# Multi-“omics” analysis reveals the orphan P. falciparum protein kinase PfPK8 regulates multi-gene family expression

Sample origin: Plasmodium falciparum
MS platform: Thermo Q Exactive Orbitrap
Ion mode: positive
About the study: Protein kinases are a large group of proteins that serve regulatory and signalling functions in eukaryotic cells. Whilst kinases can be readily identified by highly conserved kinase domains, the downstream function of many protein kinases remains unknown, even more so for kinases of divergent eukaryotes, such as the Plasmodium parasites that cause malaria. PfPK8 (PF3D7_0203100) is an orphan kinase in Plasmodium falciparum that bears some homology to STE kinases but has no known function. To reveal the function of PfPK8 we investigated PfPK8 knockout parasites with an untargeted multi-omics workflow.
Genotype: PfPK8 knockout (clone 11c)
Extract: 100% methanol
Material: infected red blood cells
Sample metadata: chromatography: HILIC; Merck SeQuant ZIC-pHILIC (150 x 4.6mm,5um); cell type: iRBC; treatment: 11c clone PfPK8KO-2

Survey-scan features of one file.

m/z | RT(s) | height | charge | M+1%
812.544 | 421 | 4.9e5 | - | -
90.409 | 421 | 3.3e5 | - | -
854.575 | 421 | 2.5e5 | - | -
214.090 | 421 | 2.2e5 | - | -
90.520 | 421 | 1.8e5 | - | -
788.464 | 421 | 1.7e5 | - | -
115.075 | 421 | 1.4e5 | - | -
729.526 | 421 | 1.0e5 | - | -
884.612 | 422 | 1.9e5 | - | -
136.022 | 422 | 1.3e5 | - | -
877.804 | 423 | 9.2e5 | - | -
786.534 | 423 | 2.4e5 | - | -
1004.785 | 423 | 1.5e5 | - | -
849.773 | 424 | 5.4e5 | - | -
880.591 | 424 | 3.0e5 | - | -
838.557 | 424 | 2.2e5 | 1 | 54
678.507 | 424 | 1.6e5 | 1 | 64
87.511 | 424 | 1.6e5 | - | -
951.819 | 424 | 1.3e5 | - | -
834.754 | 424 | 1.2e5 | - | -
882.606 | 425 | 9.7e5 | 1 | 50
693.526 | 425 | 2.4e5 | - | -
1030.804 | 425 | 1.8e5 | - | -
810.528 | 425 | 1.2e5 | - | -
837.771 | 425 | 1.2e5 | - | -
813.551 | 426 | 2.5e5 | 1 | 73
275.277 | 426 | 1.5e5 | - | -
90.744 | 426 | 1.5e5 | - | -
708.544 | 426 | 1.4e5 | - | -
400.244 | 426 | 1.3e5 | - | -
229.155 | 426 | 1.2e5 | - | -
339.290 | 427 | 2.2e5 | - | -
787.526 | 427 | 1.2e5 | - | -
927.818 | 428 | 1.7e5 | 1 | 65
881.593 | 428 | 1.6e5 | - | -
232.154 | 428 | 1.6e5 | - | -
852.791 | 428 | 1.5e5 | - | -
611.544 | 428 | 1.3e5 | - | -
90.409 | 429 | 3.8e5 | - | -
722.558 | 429 | 1.4e5 | - | -
131.162 | 429 | 1.2e5 | - | -
664.586 | 429 | 1.1e5 | - | -
276.196 | 430 | 2.1e5 | - | -
818.714 | 431 | 3.1e5 | - | -
200.201 | 431 | 2.7e5 | - | -
950.815 | 431 | 2.2e5 | - | -
688.587 | 431 | 1.3e5 | - | -
187.126 | 431 | 1.3e5 | - | -
332.207 | 431 | 1.1e5 | - | -
910.784 | 431 | 1.1e5 | - | -
90.744 | 432 | 1.7e5 | - | -
878.575 | 433 | 1.4e5 | - | -
88.076 | 434 | 1.0e5 | - | -
195.123 | 435 | 6.1e5 | - | -
130.966 | 435 | 1.8e5 | - | -
212.149 | 435 | 1.6e5 | - | -
453.343 | 435 | 1.5e5 | - | -
196.105 | 435 | 1.3e5 | - | -
144.138 | 436 | 5.0e5 | - | -
704.522 | 436 | 3.0e5 | - | -
760.730 | 436 | 1.8e5 | - | -
187.096 | 436 | 1.4e5 | - | -
355.063 | 437 | 1.9e5 | - | -
419.316 | 437 | 1.3e5 | - | -
530.282 | 437 | 1.2e5 | - | -
841.715 | 438 | 7.4e5 | - | -
130.050 | 438 | 1.4e5 | - | -
251.048 | 438 | 1.2e5 | - | -
134.081 | 438 | 1.0e5 | - | -
762.533 | 439 | 2.9e5 | - | -
855.577 | 439 | 1.3e5 | - | -
132.965 | 439 | 1.1e5 | - | -
251.164 | 441 | 1.9e5 | - | -
87.400 | 442 | 1.5e5 | - | -
888.799 | 443 | 1.5e5 | - | -
866.582 | 443 | 1.2e5 | - | -
306.191 | 443 | 1.0e5 | - | -
87.518 | 444 | 1.6e5 | - | -
884.770 | 445 | 1.2e5 | - | -
141.091 | 447 | 1.1e5 | - | -
90.633 | 449 | 4.7e5 | - | -
842.719 | 449 | 4.0e5 | - | -
87.518 | 449 | 1.5e5 | - | -
840.704 | 449 | 1.4e5 | - | -
90.185 | 449 | 1.2e5 | - | -
843.729 | 450 | 4.3e5 | - | -
276.144 | 450 | 1.2e5 | - | -
332.207 | 451 | 1.5e5 | - | -
393.311 | 451 | 1.4e5 | - | -
87.400 | 451 | 1.1e5 | - | -
323.233 | 451 | 1.1e5 | - | -
255.159 | 451 | 1.0e5 | - | -
100.076 | 452 | 4.2e5 | - | -
830.718 | 453 | 1.5e5 | - | -
181.122 | 453 | 1.3e5 | - | -
302.196 | 453 | 1.2e5 | - | -
213.112 | 453 | 1.1e5 | - | -
403.270 | 454 | 1.4e5 | - | -
839.700 | 455 | 3.1e5 | - | -
348.201 | 455 | 1.9e5 | - | -
139.075 | 455 | 1.3e5 | - | -
144.982 | 457 | 1.1e6 | - | -
146.980 | 457 | 5.5e5 | - | -
195.065 | 457 | 5.1e5 | - | -
223.096 | 457 | 4.3e5 | - | -
192.138 | 457 | 2.9e5 | - | -
827.700 | 457 | 2.7e5 | - | -
188.128 | 457 | 2.2e5 | - | -
87.518 | 457 | 1.9e5 | - | -
177.055 | 457 | 1.6e5 | - | -
320.207 | 457 | 1.5e5 | - | -
285.254 | 457 | 1.5e5 | - | -
158.154 | 457 | 1.3e5 | - | -
150.027 | 457 | 1.3e5 | - | -
86.096 | 457 | 1.2e5 | - | -
829.715 | 458 | 3.3e5 | - | -
157.086 | 458 | 1.7e5 | - | -
87.735 | 458 | 1.7e5 | - | -
797.654 | 458 | 1.1e5 | - | -
316.176 | 458 | 1.0e5 | - | -
801.684 | 459 | 8.7e5 | 1 | 47
90.409 | 459 | 7.5e5 | - | -
799.668 | 459 | 5.6e5 | 1 | 62
90.521 | 459 | 3.9e5 | - | -
90.745 | 459 | 2.4e5 | - | -
251.164 | 459 | 1.6e5 | - | -
783.638 | 459 | 1.5e5 | - | -
311.233 | 459 | 1.3e5 | - | -
123.092 | 459 | 1.2e5 | - | -
758.625 | 459 | 1.2e5 | - | -
240.142 | 459 | 1.2e5 | - | -
313.249 | 460 | 4.0e5 | - | -
216.179 | 460 | 3.9e5 | - | -
318.191 | 460 | 3.3e5 | - | -
262.165 | 460 | 2.7e5 | - | -
437.410 | 460 | 2.6e5 | - | -
233.915 | 460 | 2.5e5 | - | -
336.202 | 460 | 2.5e5 | - | -
235.913 | 460 | 2.4e5 | - | -
290.160 | 460 | 2.3e5 | - | -
232.154 | 460 | 2.2e5 | - | -
773.653 | 460 | 2.2e5 | - | -
123.080 | 460 | 2.1e5 | - | -
304.176 | 460 | 2.1e5 | - | -
87.518 | 460 | 2.0e5 | - | -
173.117 | 460 | 1.9e5 | - | -
90.406 | 460 | 1.8e5 | - | -
809.653 | 460 | 1.8e5 | - | -
201.160 | 460 | 1.7e5 | - | -
256.165 | 460 | 1.4e5 | - | -
278.160 | 460 | 1.4e5 | - | -
288.181 | 460 | 1.4e5 | - | -
199.096 | 460 | 1.3e5 | - | -
90.185 | 460 | 1.3e5 | - | -
153.091 | 460 | 1.2e5 | - | -
257.138 | 460 | 1.2e5 | - | -
313.176 | 460 | 1.2e5 | - | -
231.143 | 460 | 1.2e5 | - | -
206.139 | 460 | 1.1e5 | - | -
87.630 | 460 | 1.1e5 | - | -
213.149 | 460 | 1.1e5 | - | -
113.060 | 460 | 1.0e5 | - | -
258.170 | 460 | 1.0e5 | - | -
759.637 | 461 | 7.1e5 | 1 | 43
169.086 | 461 | 5.4e5 | - | -
334.186 | 461 | 3.4e5 | - | -
129.102 | 461 | 2.8e5 | - | -
745.620 | 461 | 1.6e5 | - | -
109.101 | 461 | 1.5e5 | - | -
392.228 | 461 | 1.5e5 | - | -
97.065 | 461 | 1.3e5 | - | -
111.080 | 461 | 1.2e5 | - | -
301.249 | 461 | 1.1e5 | - | -
246.133 | 462 | 1.7e5 | - | -
227.128 | 462 | 1.5e5 | - | -
627.432 | 462 | 1.1e5 | - | -
175.097 | 462 | 1.1e5 | - | -
729.590 | 463 | 1.2e6 | 1 | 55
312.217 | 463 | 4.1e5 | - | -
230.175 | 463 | 4.1e5 | - | -
757.621 | 463 | 3.4e5 | - | -
221.175 | 463 | 3.3e5 | - | -
276.181 | 463 | 2.9e5 | - | -
201.112 | 463 | 2.5e5 | - | -
211.133 | 463 | 2.3e5 | - | -
328.260 | 463 | 2.2e5 | - | -
175.892 | 463 | 2.1e5 | - | -
114.091 | 463 | 2.1e5 | - | -
229.191 | 463 | 1.9e5 | - | -
260.149 | 463 | 1.9e5 | - | -
184.075 | 463 | 1.9e5 | - | -
831.695 | 463 | 1.7e5 | - | -
246.170 | 463 | 1.7e5 | - | -
715.574 | 463 | 1.6e5 | - | -
184.066 | 463 | 1.5e5 | - | -
438.413 | 463 | 1.3e5 | - | -
344.227 | 463 | 1.3e5 | - | -
735.627 | 463 | 1.1e5 | - | -
717.590 | 464 | 9.0e5 | - | -
198.149 | 464 | 8.4e5 | - | -
218.139 | 464 | 6.8e5 | - | -
226.144 | 464 | 5.0e5 | - | -
378.212 | 464 | 3.0e5 | - | -
282.279 | 464 | 2.9e5 | - | -
183.102 | 464 | 2.8e5 | - | -
155.107 | 464 | 2.8e5 | - | -
115.086 | 464 | 2.7e5 | - | -
256.176 | 464 | 2.5e5 | - | -
239.149 | 464 | 2.5e5 | - | -
143.118 | 464 | 1.6e5 | - | -
170.154 | 464 | 1.5e5 | - | -
156.175 | 464 | 1.5e5 | - | -
230.140 | 465 | 8.0e5 | - | -
189.113 | 465 | 5.2e5 | - | -
213.160 | 465 | 4.9e5 | - | -
274.165 | 465 | 4.2e5 | - | -
862.623 | 465 | 2.6e5 | - | -
202.217 | 465 | 2.4e5 | - | -
96.811 | 465 | 2.2e5 | - | -
212.149 | 465 | 2.1e5 | - | -
195.123 | 465 | 1.1e6 | - | -
138.091 | 465 | 1.0e6 | - | -
428.373 | 465 | 8.7e5 | 1 | 33
314.244 | 465 | 5.4e5 | - | -
244.191 | 465 | 5.3e5 | - | -
369.237 | 465 | 5.1e5 | - | -
422.410 | 465 | 5.1e5 | - | -
555.412 | 465 | 4.9e5 | - | -
389.291 | 465 | 4.4e5 | - | -
151.032 | 465 | 4.2e5 | - | -
667.511 | 467 | 1.1e6 | - | -
526.315 | 467 | 7.8e5 | - | -
451.328 | 467 | 1.2e6 | - | -
270.315 | 467 | 1.2e6 | - | -
334.260 | 467 | 1.0e6 | 2 | 35
169.876 | 467 | 9.5e5 | - | -
439.328 | 467 | 9.1e5 | - | -
520.340 | 467 | 8.7e5 | - | -
396.395 | 467 | 8.6e5 | - | -
272.295 | 467 | 7.8e5 | - | -
632.100 | 467 | 7.8e5 | - | -
428.312 | 467 | 7.4e5 | - | -
315.228 | 467 | 7.3e5 | - | -
510.392 | 467 | 6.8e5 | - | -
566.428 | 467 | 6.1e5 | - | -
202.144 | 467 | 5.2e5 | - | -
471.321 | 467 | 4.5e5 | - | -
111.044 | 467 | 2.8e5 | - | -
461.858 | 467 | 2.1e5 | - | -
214.144 | 467 | 2.0e5 | - | -
677.497 | 468 | 1.2e6 | - | -
412.304 | 468 | 1.2e6 | - | -
360.362 | 468 | 1.2e6 | - | -
298.311 | 468 | 1.2e6 | - | -
203.139 | 468 | 1.1e6 | - | -
357.238 | 468 | 1.1e6 | - | -
130.086 | 468 | 9.6e5 | - | -
168.123 | 468 | 8.7e5 | - | -
508.376 | 468 | 8.4e5 | - | -
442.266 | 468 | 7.1e5 | - | -
473.334 | 468 | 6.9e5 | - | -
500.271 | 468 | 6.8e5 | - | -
456.245 | 468 | 6.6e5 | - | -
226.180 | 468 | 6.5e5 | - | -
525.881 | 468 | 6.3e5 | - | -
100.112 | 468 | 5.7e5 | - | -
437.315 | 468 | 4.2e5 | - | -
343.222 | 468 | 3.6e5 | - | -
215.129 | 468 | 3.3e5 | - | -
100.109 | 468 | 3.2e5 | - | -
679.630 | 469 | 1.2e6 | - | -
189.123 | 469 | 1.2e6 | - | -
520.240 | 469 | 1.1e6 | - | -
325.358 | 469 | 9.2e5 | - | -
461.834 | 469 | 9.1e5 | - | -
227.677 | 469 | 9.0e5 | - | -
340.716 | 469 | 8.9e5 | - | -
413.793 | 469 | 8.9e5 | - | -
457.338 | 469 | 7.7e5 | - | -
134.081 | 469 | 7.2e5 | - | -
663.018 | 469 | 6.8e5 | - | -
469.839 | 469 | 6.6e5 | - | -
258.181 | 469 | 6.5e5 | - | -
393.223 | 469 | 6.4e5 | - | -
307.212 | 469 | 6.3e5 | - | -
91.054 | 469 | 3.1e5 | - | -
124.039 | 470 | 9.7e5 | - | -
330.336 | 470 | 7.9e5 | - | -
214.253 | 470 | 6.2e5 | - | -
465.345 | 470 | 5.8e5 | - | -
85.064 | 470 | 5.8e5 | - | -
347.249 | 470 | 5.6e5 | - | -
349.247 | 470 | 4.8e5 | - | -
271.074 | 470 | 4.3e5 | - | -
211.144 | 470 | 3.6e5 | - | -
241.154 | 470 | 2.4e5 | - | -
284.295 | 471 | 3.5e5 | - | -
532.288 | 471 | 3.4e5 | - | -
1006.350 | 471 | 2.6e5 | - | -
351.250 | 472 | 2.9e5 | - | -
843.728 | 472 | 2.5e5 | - | -
785.653 | 472 | 1.9e5 | - | -
340.356 | 472 | 1.7e5 | - | -
161.081 | 472 | 1.6e5 | - | -
225.160 | 472 | 1.5e5 | - | -
763.603 | 473 | 7.7e5 | - | -
147.076 | 473 | 6.1e5 | - | -
719.541 | 473 | 4.1e5 | 1 | 62
759.573 | 473 | 3.5e5 | - | -
732.553 | 473 | 3.5e5 | - | -
204.123 | 473 | 3.4e5 | - | -
742.536 | 473 | 2.8e5 | - | -
167.093 | 473 | 2.1e5 | - | -
812.672 | 473 | 2.0e5 | - | -
733.620 | 473 | 1.9e5 | - | -
665.976 | 473 | 1.9e5 | - | -
478.322 | 473 | 1.7e5 | - | -
87.624 | 473 | 1.7e5 | - | -
1134.783 | 473 | 1.7e5 | - | -
135.101 | 473 | 1.5e5 | - | -
186.136 | 473 | 1.5e5 | - | -
90.409 | 473 | 1.4e5 | - | -
787.602 | 474 | 4.4e5 | - | -
670.441 | 474 | 2.8e5 | - | -
716.521 | 474 | 2.4e5 | - | -
799.669 | 474 | 1.8e5 | - | -
605.550 | 474 | 1.7e5 | - | -
808.584 | 474 | 1.7e5 | 1 | 51
90.633 | 474 | 1.3e5 | - | -
829.713 | 474 | 1.2e5 | - | -
204.087 | 474 | 1.1e5 | - | -
662.921 | 475 | 1.5e5 | - | -
156.175 | 475 | 1.4e5 | - | -
784.583 | 476 | 3.5e5 | - | -
290.160 | 476 | 1.7e5 | - | -
756.553 | 476 | 1.5e5 | - | -
300.326 | 476 | 1.2e5 | - | -
900.799 | 476 | 1.0e5 | - | -
299.081 | 477 | 3.3e5 | - | -
748.580 | 477 | 3.1e5 | - | -
841.715 | 477 | 2.1e5 | - | -
613.559 | 477 | 2.1e5 | - | -
740.521 | 477 | 1.7e5 | 1 | 32
670.944 | 477 | 1.7e5 | - | -
814.983 | 477 | 1.4e5 | - | -
414.292 | 477 | 1.2e5 | - | -
736.575 | 477 | 1.1e5 | - | -
314.280 | 478 | 5.1e5 | - | -
810.598 | 478 | 2.3e5 | - | -
775.604 | 478 | 2.1e5 | - | -
163.042 | 478 | 1.9e5 | - | -
872.768 | 478 | 1.4e5 | - | -
743.542 | 478 | 1.3e5 | - | -
766.538 | 478 | 1.2e5 | - | -
101.071 | 479 | 5.0e5 | - | -
782.568 | 479 | 2.3e5 | - | -
883.610 | 479 | 1.9e5 | - | -
639.575 | 479 | 1.9e5 | - | -
318.191 | 479 | 1.6e5 | - | -
138.091 | 479 | 1.1e5 | - | -
791.632 | 480 | 2.5e5 | - | -
334.186 | 480 | 2.0e5 | - | -
733.557 | 480 | 1.8e5 | - | -
641.589 | 480 | 1.7e5 | - | -
265.180 | 480 | 1.4e5 | - | -
212.952 | 480 | 1.1e5 | - | -
144.982 | 481 | 1.0e6 | - | -
612.556 | 481 | 5.0e5 | - | -
169.086 | 481 | 3.9e5 | - | -
764.606 | 481 | 1.9e5 | - | -
785.587 | 481 | 1.8e5 | - | -
776.613 | 481 | 1.5e5 | - | -
667.519 | 481 | 1.2e5 | - | -
638.572 | 482 | 3.7e5 | - | -
278.160 | 482 | 1.0e5 | - | -
640.587 | 483 | 4.7e5 | - | -
692.522 | 483 | 1.4e5 | - | -
189.113 | 483 | 1.2e5 | - | -
219.134 | 484 | 1.0e6 | 1 | 11
269.161 | 484 | 6.4e5 | - | -
744.552 | 484 | 4.5e5 | 1 | 49
790.557 | 484 | 4.1e5 | - | -
768.552 | 484 | 2.6e5 | - | -
263.096 | 484 | 2.0e5 | - | -
212.112 | 484 | 1.5e5 | - | -
770.567 | 484 | 1.2e5 | - | -
610.540 | 484 | 1.2e5 | - | -
207.124 | 484 | 1.1e5 | - | -
187.126 | 485 | 1.4e5 | - | -
310.140 | 486 | 7.4e5 | - | -
340.304 | 486 | 3.9e5 | 2 | 43
302.565 | 486 | 1.5e5 | - | -
876.799 | 487 | 1.5e5 | - | -
314.342 | 487 | 1.3e5 | - | -
235.913 | 487 | 1.2e5 | - | -
171.102 | 488 | 2.6e5 | - | -
636.556 | 488 | 1.6e5 | - | -
262.118 | 488 | 1.6e5 | - | -
769.555 | 488 | 1.3e5 | - | -
276.196 | 489 | 2.0e5 | - | -
